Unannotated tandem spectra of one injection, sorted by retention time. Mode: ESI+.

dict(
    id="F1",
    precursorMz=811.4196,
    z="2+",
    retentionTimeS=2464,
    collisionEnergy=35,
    data={308.259: 3, 456.166: 2, 665.828: 9, 666.650: 7, 670.981: 2, 679.837: 31, 680.496: 31, 681.413: 4, 722.693: 16, 723.447: 3, 727.751: 3, 736.560: 100, 737.551: 20, 787.848: 12, 788.467: 9, 789.189: 4, 793.182: 7, 794.096: 5, 801.667: 5, 802.366: 3, 994.325: 3, 1065.391: 8, 1066.543: 5, 1164.586: 18, 1165.542: 11, 1166.614: 4, 1221.623: 7, 1222.662: 4}
)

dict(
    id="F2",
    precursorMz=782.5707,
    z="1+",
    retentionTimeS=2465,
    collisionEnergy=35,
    data={308.921: 4, 346.244: 4, 405.978: 4, 441.991: 14, 500.680: 6, 502.502: 100, 519.523: 12, 520.498: 35, 559.077: 67, 560.274: 13, 569.844: 4, 599.484: 16, 621.167: 5, 642.487: 7, 644.110: 10, 662.823: 13, 710.342: 9, 722.968: 5, 736.049: 64, 738.012: 17, 748.021: 4, 751.690: 6, 753.437: 24, 754.232: 16, 755.221: 5, 763.374: 11, 764.276: 16, 768.129: 10}
)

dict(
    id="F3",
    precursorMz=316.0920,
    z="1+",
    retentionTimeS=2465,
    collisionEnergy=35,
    data={146.809: 4, 176.100: 3, 181.075: 6, 189.183: 9, 196.870: 3, 217.051: 7, 218.038: 4, 219.237: 21, 226.157: 9, 236.124: 9, 242.172: 10, 243.240: 16, 246.911: 5, 250.286: 14, 260.215: 14, 260.975: 100, 265.888: 4, 270.183: 10, 273.209: 37, 276.122: 7, 279.086: 9, 287.173: 13, 288.324: 40, 289.099: 4, 297.297: 16, 298.276: 45, 302.249: 5, 309.032: 3}
)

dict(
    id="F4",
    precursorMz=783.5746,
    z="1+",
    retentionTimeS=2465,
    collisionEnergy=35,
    data={411.246: 3, 440.779: 6, 443.275: 5, 488.763: 4, 502.503: 100, 503.505: 11, 520.466: 50, 521.658: 8, 526.893: 4, 557.559: 3, 562.154: 3, 570.849: 4, 599.477: 6, 604.869: 4, 627.212: 6, 635.305: 34, 644.374: 12, 645.258: 8, 678.050: 4, 681.057: 3, 696.811: 6, 698.888: 4, 701.657: 16, 726.106: 3, 736.954: 26, 742.567: 7, 765.511: 8, 774.562: 8}
)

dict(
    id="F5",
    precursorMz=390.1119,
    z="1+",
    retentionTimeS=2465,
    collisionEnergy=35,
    data={137.090: 26, 164.050: 42, 164.848: 11, 178.031: 11, 181.789: 8, 248.211: 7, 275.279: 7, 284.168: 8, 284.843: 8, 306.383: 10, 308.048: 100, 321.900: 11, 330.747: 10, 334.184: 14, 344.240: 20, 345.136: 9, 346.250: 12, 348.335: 16, 349.283: 22, 357.021: 13, 359.729: 14, 360.916: 9, 371.353: 32, 372.232: 35, 374.396: 15, 375.102: 24, 375.988: 8, 380.761: 40}
)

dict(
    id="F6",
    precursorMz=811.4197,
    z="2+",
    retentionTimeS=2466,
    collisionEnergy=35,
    data={308.274: 4, 439.081: 4, 666.085: 21, 667.010: 5, 680.044: 82, 680.997: 15, 722.648: 22, 723.607: 5, 727.369: 4, 728.175: 5, 736.325: 91, 737.014: 100, 737.983: 7, 787.819: 18, 788.576: 17, 793.106: 11, 793.976: 8, 802.097: 8, 994.456: 6, 995.534: 3, 1065.473: 14, 1066.510: 8, 1164.521: 27, 1165.605: 17, 1166.568: 5, 1221.590: 10, 1222.591: 8, 1223.604: 3}
)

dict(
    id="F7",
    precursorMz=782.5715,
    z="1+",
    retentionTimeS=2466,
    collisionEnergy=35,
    data={396.863: 11, 398.895: 13, 476.415: 12, 483.163: 12, 502.341: 94, 504.213: 11, 505.086: 11, 509.347: 13, 520.361: 87, 540.267: 13, 560.177: 23, 589.534: 13, 620.422: 15, 633.186: 23, 634.066: 31, 636.415: 17, 652.510: 11, 667.471: 19, 694.443: 19, 707.562: 25, 722.148: 29, 722.918: 12, 727.072: 16, 736.015: 100, 747.449: 16, 753.751: 15, 766.881: 23, 768.048: 11}
)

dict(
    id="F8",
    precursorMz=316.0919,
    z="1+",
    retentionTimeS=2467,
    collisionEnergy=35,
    data={144.159: 5, 187.074: 5, 208.115: 3, 213.198: 8, 218.036: 6, 235.929: 11, 240.802: 9, 242.249: 10, 248.258: 7, 249.048: 6, 250.908: 4, 261.006: 76, 269.999: 5, 273.228: 41, 275.064: 30, 275.979: 8, 279.230: 11, 280.323: 27, 286.103: 12, 288.218: 9, 291.023: 3, 297.269: 62, 298.326: 100, 307.374: 20, 308.169: 15, 309.101: 4, 313.357: 3, 314.038: 5}
)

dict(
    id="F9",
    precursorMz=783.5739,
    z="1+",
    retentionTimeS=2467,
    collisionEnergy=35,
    data={385.093: 9, 455.092: 8, 500.353: 12, 502.328: 100, 503.319: 31, 520.390: 62, 521.354: 15, 529.880: 18, 543.996: 9, 553.932: 9, 560.067: 10, 599.457: 21, 600.417: 8, 609.393: 8, 636.105: 13, 641.832: 9, 654.543: 17, 695.476: 8, 699.471: 8, 700.800: 13, 733.342: 11, 736.902: 39, 751.457: 26, 755.012: 32, 764.676: 13, 765.299: 8, 767.368: 15, 768.225: 10}
)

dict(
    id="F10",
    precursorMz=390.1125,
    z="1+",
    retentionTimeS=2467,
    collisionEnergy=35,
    data={164.115: 84, 193.045: 19, 229.237: 9, 242.222: 14, 252.169: 13, 267.189: 19, 300.115: 10, 307.897: 100, 319.300: 11, 324.358: 16, 325.311: 16, 327.163: 41, 328.331: 11, 331.905: 13, 343.194: 15, 346.361: 11, 349.102: 24, 353.255: 11, 354.342: 10, 357.308: 11, 362.964: 38, 368.365: 16, 371.429: 67, 372.220: 50, 374.985: 26, 375.801: 18, 380.667: 16, 381.772: 31}
)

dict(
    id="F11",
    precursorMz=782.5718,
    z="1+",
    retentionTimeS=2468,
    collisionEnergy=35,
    data={263.074: 10, 281.190: 17, 303.114: 9, 309.981: 11, 384.807: 19, 395.851: 19, 473.062: 7, 483.775: 9, 486.257: 39, 502.466: 100, 515.897: 11, 518.546: 8, 520.390: 40, 558.999: 8, 560.035: 43, 561.212: 10, 599.333: 8, 624.268: 8, 634.208: 11, 660.257: 7, 683.055: 12, 693.040: 18, 724.433: 9, 735.906: 40, 752.691: 15, 753.992: 24, 766.070: 23, 767.069: 19}
)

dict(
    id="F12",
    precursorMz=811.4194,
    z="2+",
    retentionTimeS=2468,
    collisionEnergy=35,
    data={456.225: 3, 666.041: 15, 667.059: 2, 679.788: 25, 680.556: 28, 722.628: 13, 723.470: 2, 727.985: 3, 736.569: 100, 737.528: 20, 788.131: 17, 789.042: 4, 793.137: 9, 794.123: 4, 801.661: 7, 994.508: 3, 995.520: 3, 1065.566: 8, 1066.634: 4, 1164.529: 16, 1165.545: 9, 1166.567: 5, 1221.589: 6, 1222.562: 4}
)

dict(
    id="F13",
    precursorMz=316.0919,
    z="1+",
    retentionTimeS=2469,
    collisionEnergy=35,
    data={131.999: 4, 164.072: 5, 175.119: 4, 195.061: 5, 208.262: 7, 215.111: 4, 217.066: 4, 219.811: 7, 227.037: 3, 227.908: 6, 231.237: 7, 235.936: 4, 250.027: 12, 260.930: 79, 262.731: 6, 265.036: 7, 269.970: 7, 272.958: 44, 274.056: 6, 275.019: 5, 279.233: 7, 280.335: 20, 286.148: 5, 288.027: 29, 289.031: 4, 298.349: 100, 302.259: 6, 307.050: 10}
)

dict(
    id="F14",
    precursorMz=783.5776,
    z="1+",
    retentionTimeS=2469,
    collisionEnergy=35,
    data={281.100: 9, 392.662: 9, 395.357: 6, 403.356: 13, 404.091: 10, 431.240: 17, 445.432: 7, 497.859: 7, 502.350: 100, 503.487: 19, 508.339: 6, 520.447: 53, 531.305: 7, 543.074: 6, 558.915: 7, 560.980: 35, 577.962: 9, 599.416: 24, 608.736: 7, 634.973: 22, 709.375: 14, 737.025: 9, 738.078: 8, 755.207: 41, 756.065: 16, 764.060: 41, 765.568: 39, 768.693: 9}
)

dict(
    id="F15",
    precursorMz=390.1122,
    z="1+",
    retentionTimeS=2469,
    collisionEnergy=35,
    data={165.044: 14, 207.245: 10, 242.022: 9, 251.832: 12, 272.321: 10, 277.124: 13, 283.266: 16, 308.035: 100, 318.386: 9, 321.717: 9, 335.230: 14, 344.205: 19, 347.423: 13, 348.428: 11, 349.368: 9, 351.905: 10, 354.180: 8, 359.926: 16, 361.839: 33, 362.997: 10, 363.989: 8, 367.086: 28, 369.321: 8, 372.414: 45, 373.434: 8, 374.144: 8, 375.076: 45, 376.109: 12}
)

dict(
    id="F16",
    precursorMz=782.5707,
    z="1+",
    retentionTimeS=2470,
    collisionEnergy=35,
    data={304.339: 5, 400.065: 11, 405.918: 8, 465.529: 9, 485.876: 19, 500.612: 12, 502.306: 100, 513.850: 10, 520.428: 17, 553.464: 10, 560.382: 5, 570.252: 6, 572.048: 5, 573.318: 9, 633.856: 6, 641.496: 7, 681.091: 10, 708.488: 13, 719.210: 8, 733.179: 7, 735.948: 12, 737.702: 17, 738.453: 6, 741.919: 12, 754.969: 14, 764.108: 7, 764.757: 9, 767.040: 10}
)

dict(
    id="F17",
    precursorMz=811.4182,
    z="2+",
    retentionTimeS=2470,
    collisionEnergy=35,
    data={538.247: 2, 666.079: 11, 666.991: 2, 679.803: 27, 680.529: 31, 681.461: 2, 722.443: 6, 723.116: 7, 727.692: 5, 728.479: 2, 736.585: 100, 737.485: 23, 788.123: 17, 789.112: 3, 793.094: 8, 793.968: 5, 802.067: 4, 994.457: 4, 1065.456: 7, 1066.553: 5, 1164.503: 15, 1165.605: 12, 1166.700: 2, 1221.631: 7, 1222.633: 4}
)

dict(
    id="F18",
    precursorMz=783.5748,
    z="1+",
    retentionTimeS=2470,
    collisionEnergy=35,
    data={289.343: 5, 411.256: 6, 439.760: 5, 473.293: 13, 499.313: 5, 502.409: 100, 503.119: 19, 520.234: 99, 521.251: 10, 538.106: 21, 542.808: 7, 543.878: 8, 559.128: 8, 573.505: 9, 599.760: 21, 636.374: 5, 642.568: 9, 681.232: 6, 711.108: 6, 727.602: 5, 736.184: 12, 737.059: 34, 738.361: 7, 755.027: 18, 768.284: 9, 771.714: 8, 773.323: 12, 777.945: 7}
)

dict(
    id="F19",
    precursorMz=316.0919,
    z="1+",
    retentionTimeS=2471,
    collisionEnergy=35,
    data={98.132: 4, 106.108: 6, 161.189: 4, 176.951: 7, 199.213: 5, 207.138: 3, 212.157: 9, 223.087: 5, 236.957: 7, 242.228: 21, 249.844: 3, 261.031: 100, 265.069: 10, 270.059: 23, 272.158: 7, 273.071: 56, 274.808: 13, 279.293: 8, 280.229: 26, 284.288: 3, 285.204: 12, 286.707: 29, 288.340: 28, 293.698: 8, 297.352: 39, 298.325: 73, 299.263: 8, 307.878: 3}
)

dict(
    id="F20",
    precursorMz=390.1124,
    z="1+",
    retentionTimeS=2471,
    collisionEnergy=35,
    data={164.189: 33, 165.176: 29, 260.246: 8, 274.081: 7, 282.348: 8, 308.060: 100, 321.889: 33, 326.712: 14, 327.652: 9, 333.071: 10, 335.028: 13, 344.376: 12, 346.863: 13, 349.340: 15, 353.371: 14, 354.186: 8, 362.438: 11, 364.222: 17, 367.093: 7, 368.409: 9, 371.217: 33, 372.376: 61, 373.300: 14, 374.273: 11, 374.957: 23, 376.117: 22, 377.832: 6, 380.692: 13}
)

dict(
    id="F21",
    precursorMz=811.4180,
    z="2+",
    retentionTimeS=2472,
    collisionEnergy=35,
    data={308.292: 4, 439.218: 3, 456.295: 4, 665.853: 12, 666.507: 15, 679.845: 50, 680.550: 60, 722.668: 21, 727.727: 5, 728.602: 5, 736.300: 100, 736.907: 76, 737.570: 27, 788.089: 32, 789.040: 8, 793.234: 12, 793.895: 5, 794.561: 3, 801.700: 9, 994.448: 5, 995.523: 3, 1065.475: 12, 1066.517: 6, 1164.596: 29, 1165.555: 18, 1166.579: 6, 1221.575: 12, 1222.601: 5}
)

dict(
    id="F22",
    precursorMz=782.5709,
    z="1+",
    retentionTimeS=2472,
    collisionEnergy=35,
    data={366.999: 14, 443.359: 22, 481.920: 10, 502.551: 100, 513.547: 11, 518.866: 20, 519.903: 41, 520.559: 44, 530.230: 25, 534.050: 17, 540.392: 13, 559.935: 60, 561.283: 23, 602.672: 22, 634.038: 13, 638.388: 11, 653.811: 20, 665.387: 7, 690.123: 9, 721.351: 7, 724.669: 28, 736.047: 46, 738.082: 45, 738.791: 15, 753.965: 26, 764.289: 70, 764.961: 8, 769.459: 7}
)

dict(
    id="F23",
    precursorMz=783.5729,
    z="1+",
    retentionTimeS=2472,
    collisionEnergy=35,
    data={443.227: 15, 444.244: 4, 486.830: 6, 489.296: 5, 502.513: 100, 503.335: 14, 518.040: 11, 520.349: 36, 561.241: 8, 569.115: 4, 599.898: 10, 600.842: 11, 617.032: 8, 624.883: 8, 632.330: 8, 632.981: 6, 634.990: 8, 642.664: 5, 657.119: 6, 686.169: 4, 719.024: 10, 724.510: 8, 727.848: 12, 737.034: 31, 755.012: 7, 757.212: 5, 765.219: 7, 773.538: 6}
)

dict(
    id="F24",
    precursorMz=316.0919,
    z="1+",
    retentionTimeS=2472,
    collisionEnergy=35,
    data={128.156: 5, 145.160: 4, 179.077: 6, 181.919: 3, 195.250: 4, 205.005: 4, 223.265: 8, 227.128: 9, 244.231: 3, 248.245: 4, 256.073: 5, 260.996: 100, 261.918: 7, 264.984: 15, 273.007: 15, 274.802: 39, 279.081: 11, 280.185: 29, 283.122: 4, 284.110: 3, 288.128: 4, 294.698: 11, 295.751: 6, 301.359: 6, 302.126: 7, 303.776: 10, 308.778: 6, 313.133: 6}
)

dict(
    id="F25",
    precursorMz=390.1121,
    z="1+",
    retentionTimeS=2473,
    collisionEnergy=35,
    data={149.043: 12, 150.072: 12, 165.118: 10, 223.122: 6, 228.138: 7, 253.234: 6, 254.798: 7, 281.045: 5, 282.268: 9, 283.221: 5, 297.045: 36, 297.935: 100, 299.056: 5, 308.018: 39, 309.098: 7, 321.373: 8, 322.144: 14, 327.379: 5, 344.310: 8, 349.281: 9, 357.727: 4, 362.102: 17, 363.144: 26, 371.264: 20, 372.298: 36, 374.330: 9, 375.935: 7, 380.727: 7}
)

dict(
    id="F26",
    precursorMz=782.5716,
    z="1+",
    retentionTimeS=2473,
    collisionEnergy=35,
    data={426.495: 11, 443.402: 8, 500.334: 15, 502.206: 94, 502.807: 11, 517.261: 17, 520.318: 100, 527.338: 15, 532.126: 8, 544.060: 16, 559.835: 27, 599.641: 24, 619.333: 8, 633.141: 22, 633.882: 8, 641.098: 14, 663.944: 25, 690.952: 27, 708.239: 9, 721.223: 7, 724.882: 12, 726.873: 10, 736.010: 16, 737.055: 8, 754.050: 11, 761.552: 20, 763.731: 18, 766.410: 9}
)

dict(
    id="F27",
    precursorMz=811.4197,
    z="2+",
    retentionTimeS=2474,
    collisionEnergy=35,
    data={308.100: 3, 666.085: 12, 667.013: 3, 680.072: 50, 681.001: 9, 722.378: 5, 723.092: 7, 727.739: 6, 728.726: 3, 736.559: 100, 737.541: 15, 788.114: 18, 789.041: 3, 792.819: 3, 793.588: 6, 801.717: 5, 994.480: 3, 1065.457: 7, 1066.475: 3, 1164.609: 16, 1165.583: 11, 1166.692: 3, 1221.603: 6, 1222.601: 3}
)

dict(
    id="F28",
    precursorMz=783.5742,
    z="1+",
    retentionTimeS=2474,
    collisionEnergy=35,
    data={394.178: 6, 419.149: 10, 483.047: 4, 498.433: 4, 502.447: 100, 503.457: 16, 518.923: 5, 520.428: 36, 521.391: 12, 546.075: 6, 561.219: 9, 600.209: 4, 606.021: 5, 611.562: 5, 624.105: 6, 634.913: 28, 641.200: 19, 719.613: 6, 723.871: 5, 726.703: 7, 736.743: 11, 737.384: 8, 754.927: 22, 763.324: 5, 765.278: 23, 768.063: 8, 769.541: 10, 770.710: 17}
)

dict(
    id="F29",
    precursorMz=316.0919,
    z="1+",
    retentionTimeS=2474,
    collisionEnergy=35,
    data={91.108: 13, 106.970: 7, 148.021: 9, 151.141: 8, 173.045: 6, 195.145: 10, 197.116: 17, 208.151: 10, 213.217: 15, 232.190: 19, 244.186: 10, 250.198: 6, 257.235: 8, 261.063: 83, 264.985: 6, 270.091: 26, 270.862: 10, 272.871: 42, 275.047: 43, 279.317: 37, 280.240: 20, 288.258: 25, 294.260: 17, 294.954: 46, 297.338: 100, 301.235: 10, 302.032: 6, 306.876: 17}
)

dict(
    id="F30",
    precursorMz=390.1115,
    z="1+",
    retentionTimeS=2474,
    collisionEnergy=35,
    data={165.175: 23, 178.124: 30, 188.215: 17, 228.009: 100, 233.143: 15, 258.030: 26, 263.202: 20, 266.207: 17, 267.184: 14, 282.764: 13, 308.077: 92, 319.147: 18, 320.792: 16, 321.885: 25, 333.343: 13, 343.945: 23, 346.035: 21, 348.426: 18, 349.098: 17, 358.123: 31, 361.787: 19, 362.436: 16, 363.241: 35, 371.457: 29, 372.243: 86, 373.929: 21, 375.025: 28, 380.916: 30}
)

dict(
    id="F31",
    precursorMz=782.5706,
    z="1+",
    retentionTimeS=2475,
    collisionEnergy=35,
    data={405.171: 26, 443.760: 10, 482.156: 9, 490.163: 9, 502.557: 100, 505.016: 9, 517.124: 12, 520.371: 70, 548.135: 25, 558.834: 19, 559.886: 17, 573.121: 8, 599.626: 32, 629.254: 8, 632.974: 16, 636.768: 8, 646.571: 68, 667.927: 12, 686.280: 18, 693.768: 11, 705.983: 19, 708.683: 21, 720.292: 10, 723.747: 9, 737.334: 23, 738.468: 24, 750.101: 12, 764.181: 24}
)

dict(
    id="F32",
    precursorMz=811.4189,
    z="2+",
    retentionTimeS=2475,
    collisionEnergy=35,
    data={308.215: 2, 538.410: 2, 665.781: 9, 666.537: 8, 679.777: 29, 680.536: 31, 722.638: 12, 727.644: 5, 736.570: 100, 737.518: 19, 788.149: 18, 789.079: 5, 793.126: 6, 793.871: 3, 801.390: 4, 802.047: 5, 994.421: 3, 1065.546: 5, 1066.565: 3, 1164.562: 21, 1165.516: 11, 1166.562: 3, 1221.555: 6, 1222.541: 4}
)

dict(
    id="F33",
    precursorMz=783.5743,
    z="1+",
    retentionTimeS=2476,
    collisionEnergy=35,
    data={291.101: 13, 323.084: 11, 502.181: 65, 503.544: 45, 505.339: 22, 520.338: 100, 545.723: 28, 559.161: 16, 560.884: 11, 561.978: 33, 581.597: 47, 599.489: 11, 620.376: 8, 636.121: 15, 643.383: 15, 655.497: 19, 671.511: 8, 674.205: 10, 695.508: 9, 707.589: 15, 719.065: 15, 723.385: 20, 725.037: 10, 737.149: 38, 745.066: 21, 747.315: 11, 765.178: 23, 768.072: 26}
)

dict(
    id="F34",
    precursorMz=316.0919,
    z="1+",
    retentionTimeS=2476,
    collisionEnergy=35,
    data={147.845: 11, 161.076: 5, 161.938: 9, 172.188: 5, 174.216: 8, 190.108: 22, 202.818: 11, 207.251: 5, 209.870: 6, 212.144: 9, 221.024: 13, 229.291: 11, 242.218: 12, 246.767: 5, 254.897: 15, 260.810: 100, 264.896: 24, 269.181: 6, 271.185: 6, 273.053: 39, 274.867: 14, 280.315: 28, 284.142: 9, 287.824: 36, 292.962: 7, 295.883: 6, 297.327: 91, 298.350: 85}
)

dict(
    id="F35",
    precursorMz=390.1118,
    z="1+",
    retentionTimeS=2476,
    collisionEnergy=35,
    data={125.167: 8, 137.147: 17, 153.134: 8, 163.917: 11, 165.043: 25, 178.223: 13, 179.219: 12, 196.999: 8, 228.223: 58, 252.197: 24, 286.193: 10, 298.877: 9, 308.031: 100, 317.185: 10, 319.102: 12, 327.284: 9, 333.132: 9, 335.742: 9, 344.095: 10, 346.386: 24, 347.323: 19, 354.171: 10, 361.298: 20, 362.113: 19, 363.097: 11, 371.216: 32, 372.233: 35, 375.172: 13}
)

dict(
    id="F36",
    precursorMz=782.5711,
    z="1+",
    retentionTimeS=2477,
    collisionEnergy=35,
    data={293.215: 8, 396.921: 26, 437.808: 14, 462.401: 6, 483.110: 6, 487.235: 6, 489.170: 11, 502.482: 100, 519.832: 40, 520.438: 32, 542.112: 7, 560.894: 16, 571.288: 7, 572.205: 17, 573.794: 9, 599.844: 8, 633.129: 8, 633.911: 12, 651.739: 23, 719.212: 11, 721.131: 16, 735.960: 40, 736.581: 8, 737.862: 6, 753.800: 22, 765.646: 7, 766.902: 19, 776.723: 7}
)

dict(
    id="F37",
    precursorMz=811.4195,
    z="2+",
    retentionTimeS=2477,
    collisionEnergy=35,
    data={308.229: 4, 538.295: 3, 665.875: 19, 666.670: 11, 679.796: 50, 680.564: 53, 722.631: 22, 723.566: 4, 727.410: 3, 728.089: 6, 736.274: 98, 737.020: 100, 737.973: 4, 780.357: 3, 788.124: 31, 789.060: 8, 793.201: 12, 793.958: 6, 794.966: 3, 801.742: 10, 994.510: 7, 1065.451: 12, 1066.520: 7, 1164.548: 31, 1165.598: 17, 1166.594: 5, 1221.568: 12, 1222.600: 8}
)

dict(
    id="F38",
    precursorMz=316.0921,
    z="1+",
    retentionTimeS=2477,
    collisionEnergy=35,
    data={95.110: 5, 98.023: 6, 131.995: 7, 137.161: 8, 171.182: 8, 188.170: 10, 220.087: 17, 222.012: 7, 224.137: 6, 241.200: 12, 248.201: 8, 251.156: 12, 255.233: 11, 257.141: 25, 261.007: 100, 263.164: 9, 270.061: 7, 272.093: 20, 273.067: 54, 274.829: 30, 279.231: 28, 282.193: 11, 287.219: 9, 288.309: 20, 289.302: 11, 300.889: 18, 307.219: 21, 313.186: 9}
)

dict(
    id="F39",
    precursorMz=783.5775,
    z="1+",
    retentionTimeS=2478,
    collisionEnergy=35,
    data={305.291: 4, 414.900: 3, 443.183: 5, 450.163: 3, 487.088: 4, 502.424: 100, 503.286: 30, 520.346: 84, 521.445: 25, 530.525: 3, 560.290: 4, 561.606: 4, 599.648: 32, 600.520: 5, 607.633: 3, 615.511: 13, 637.084: 4, 645.012: 3, 649.153: 3, 673.313: 3, 692.820: 5, 722.575: 4, 736.805: 4, 737.466: 11, 738.248: 4, 764.438: 5, 765.411: 12, 768.471: 4}
)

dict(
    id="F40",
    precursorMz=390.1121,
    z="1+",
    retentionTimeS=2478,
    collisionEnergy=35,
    data={137.136: 30, 164.020: 71, 165.160: 42, 178.180: 13, 179.856: 11, 228.257: 93, 251.925: 15, 253.033: 12, 272.338: 13, 286.318: 17, 307.987: 79, 308.847: 30, 317.310: 15, 318.224: 11, 319.234: 23, 330.342: 16, 332.740: 13, 344.288: 38, 345.974: 44, 348.755: 49, 362.284: 96, 369.188: 15, 371.183: 56, 372.201: 100, 373.067: 13, 374.993: 39, 375.950: 25, 380.662: 14}
)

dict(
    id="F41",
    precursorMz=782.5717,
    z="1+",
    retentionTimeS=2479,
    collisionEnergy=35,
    data={366.961: 10, 421.452: 15, 442.144: 4, 500.803: 16, 502.277: 92, 520.548: 100, 559.220: 11, 560.122: 29, 599.069: 8, 619.442: 5, 634.218: 32, 638.703: 27, 648.371: 7, 683.641: 11, 702.309: 14, 708.465: 31, 709.124: 11, 719.257: 5, 723.654: 19, 735.882: 39, 737.712: 9, 738.959: 5, 746.439: 6, 752.410: 33, 754.086: 12, 759.935: 20, 764.286: 11, 768.145: 13}
)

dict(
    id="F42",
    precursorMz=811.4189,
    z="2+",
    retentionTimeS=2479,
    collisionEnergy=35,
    data={308.244: 5, 626.399: 3, 665.842: 14, 666.575: 12, 679.825: 40, 680.426: 46, 681.254: 12, 722.638: 23, 723.664: 6, 727.697: 7, 728.319: 3, 736.376: 100, 737.103: 100, 788.171: 35, 789.083: 5, 793.189: 11, 793.885: 4, 794.693: 5, 801.716: 10, 994.505: 7, 995.582: 4, 1065.470: 12, 1066.584: 6, 1164.529: 25, 1165.599: 21, 1166.640: 6, 1221.610: 10, 1222.579: 9}
)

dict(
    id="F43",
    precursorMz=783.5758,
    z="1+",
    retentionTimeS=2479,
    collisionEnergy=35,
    data={259.311: 4, 275.011: 3, 328.931: 6, 426.864: 2, 442.817: 2, 445.736: 4, 468.866: 2, 497.019: 3, 502.415: 100, 503.453: 7, 520.334: 46, 521.619: 6, 540.651: 4, 548.899: 3, 558.588: 3, 561.187: 3, 569.476: 8, 600.149: 3, 634.947: 10, 635.997: 3, 642.467: 8, 717.459: 3, 725.284: 3, 736.940: 14, 755.869: 6, 764.504: 10, 767.994: 18, 774.125: 3}
)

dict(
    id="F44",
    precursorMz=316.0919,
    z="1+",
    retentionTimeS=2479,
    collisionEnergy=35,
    data={159.085: 7, 175.097: 13, 182.104: 10, 191.057: 6, 209.011: 8, 214.872: 6, 220.074: 8, 241.987: 27, 244.246: 9, 250.120: 6, 255.156: 28, 261.058: 90, 267.199: 18, 270.115: 8, 271.838: 7, 273.222: 52, 278.091: 7, 280.098: 12, 280.814: 8, 286.169: 12, 287.058: 28, 288.292: 43, 297.344: 100, 298.341: 67, 300.125: 20, 302.040: 6, 308.103: 5, 308.829: 11}
)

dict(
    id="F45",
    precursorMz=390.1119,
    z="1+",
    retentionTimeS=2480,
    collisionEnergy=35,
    data={137.054: 23, 165.022: 28, 228.139: 66, 247.108: 8, 255.080: 9, 268.186: 5, 268.891: 5, 297.006: 15, 308.059: 100, 308.972: 13, 322.075: 18, 334.830: 11, 342.882: 14, 343.982: 14, 345.944: 45, 347.099: 10, 349.093: 10, 352.254: 10, 357.368: 10, 362.294: 19, 364.062: 7, 366.799: 8, 371.317: 34, 372.429: 69, 374.392: 11, 375.138: 10, 376.078: 27, 382.782: 6}
)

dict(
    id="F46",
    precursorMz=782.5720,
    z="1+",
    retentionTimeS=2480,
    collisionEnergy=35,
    data={223.213: 11, 314.814: 8, 442.158: 11, 502.394: 100, 513.888: 5, 520.177: 28, 528.679: 9, 545.699: 8, 557.847: 10, 559.277: 12, 559.958: 30, 634.002: 18, 635.050: 18, 637.716: 10, 641.420: 5, 662.135: 27, 694.628: 9, 723.180: 9, 736.013: 9, 737.283: 6, 746.713: 5, 750.288: 19, 753.869: 10, 754.738: 7, 759.031: 14, 764.243: 26, 765.443: 7, 768.014: 7}
)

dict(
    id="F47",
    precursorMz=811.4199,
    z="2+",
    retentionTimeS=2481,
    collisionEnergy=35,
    data={308.242: 2, 666.029: 12, 666.924: 4, 680.111: 58, 681.099: 9, 722.327: 7, 722.937: 6, 723.584: 3, 727.591: 4, 736.576: 100, 737.494: 21, 788.069: 15, 789.073: 5, 792.904: 5, 793.628: 4, 801.638: 5, 802.453: 2, 994.506: 4, 1065.372: 7, 1066.431: 5, 1164.530: 16, 1165.563: 10, 1166.593: 4, 1221.531: 6, 1222.582: 5}
)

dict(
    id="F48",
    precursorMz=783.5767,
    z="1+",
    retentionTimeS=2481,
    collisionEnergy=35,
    data={248.867: 7, 282.007: 7, 502.348: 100, 503.462: 20, 520.316: 51, 521.410: 16, 527.377: 8, 546.154: 7, 553.906: 7, 561.099: 5, 599.376: 10, 634.918: 19, 642.229: 10, 663.871: 5, 683.113: 7, 701.883: 6, 708.398: 10, 715.916: 9, 725.299: 6, 737.002: 16, 741.413: 5, 754.919: 5, 756.377: 8, 759.809: 7, 764.297: 8, 765.320: 11, 766.898: 7, 768.984: 8}
)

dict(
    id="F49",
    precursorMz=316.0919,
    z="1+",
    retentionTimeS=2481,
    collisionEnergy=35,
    data={106.045: 11, 181.105: 7, 209.119: 4, 221.225: 4, 223.857: 5, 227.235: 10, 229.078: 6, 242.078: 8, 248.193: 17, 255.247: 13, 257.318: 5, 259.133: 10, 261.052: 100, 265.854: 10, 269.049: 5, 270.228: 5, 271.188: 13, 273.148: 23, 278.938: 17, 280.218: 7, 286.226: 24, 287.334: 9, 288.176: 30, 293.092: 5, 298.158: 42, 300.898: 13, 303.702: 6, 307.985: 18}
)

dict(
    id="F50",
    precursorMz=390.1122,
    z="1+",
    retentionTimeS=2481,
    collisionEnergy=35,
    data={164.015: 13, 164.970: 25, 178.173: 25, 189.180: 9, 228.128: 100, 251.089: 12, 299.321: 14, 302.141: 9, 307.859: 74, 319.385: 18, 322.008: 19, 327.184: 12, 329.938: 10, 332.050: 29, 333.956: 17, 344.151: 16, 345.112: 19, 345.963: 43, 347.319: 20, 348.272: 9, 353.753: 18, 357.981: 10, 361.320: 11, 362.376: 18, 371.389: 27, 372.420: 44, 374.888: 20, 376.081: 20}
)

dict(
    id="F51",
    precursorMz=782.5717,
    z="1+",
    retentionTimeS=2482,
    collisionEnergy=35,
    data={339.347: 35, 341.992: 21, 406.128: 5, 497.042: 7, 502.308: 75, 505.406: 7, 517.121: 19, 520.330: 100, 530.111: 8, 540.344: 3, 556.570: 29, 558.962: 6, 560.138: 12, 568.226: 29, 575.545: 15, 593.698: 11, 595.745: 7, 599.461: 7, 634.988: 22, 641.556: 4, 708.293: 28, 722.460: 4, 735.908: 93, 737.064: 31, 738.670: 4, 754.257: 19, 758.130: 15, 763.657: 32}
)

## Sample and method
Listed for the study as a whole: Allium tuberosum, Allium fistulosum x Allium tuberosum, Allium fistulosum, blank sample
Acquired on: LTQ-FT (Thermo Fisher Scientific)
Sample: organism: Allium fistulosum x Allium tuberosum; tissue: leaf; cultivar: Nakamidori
Data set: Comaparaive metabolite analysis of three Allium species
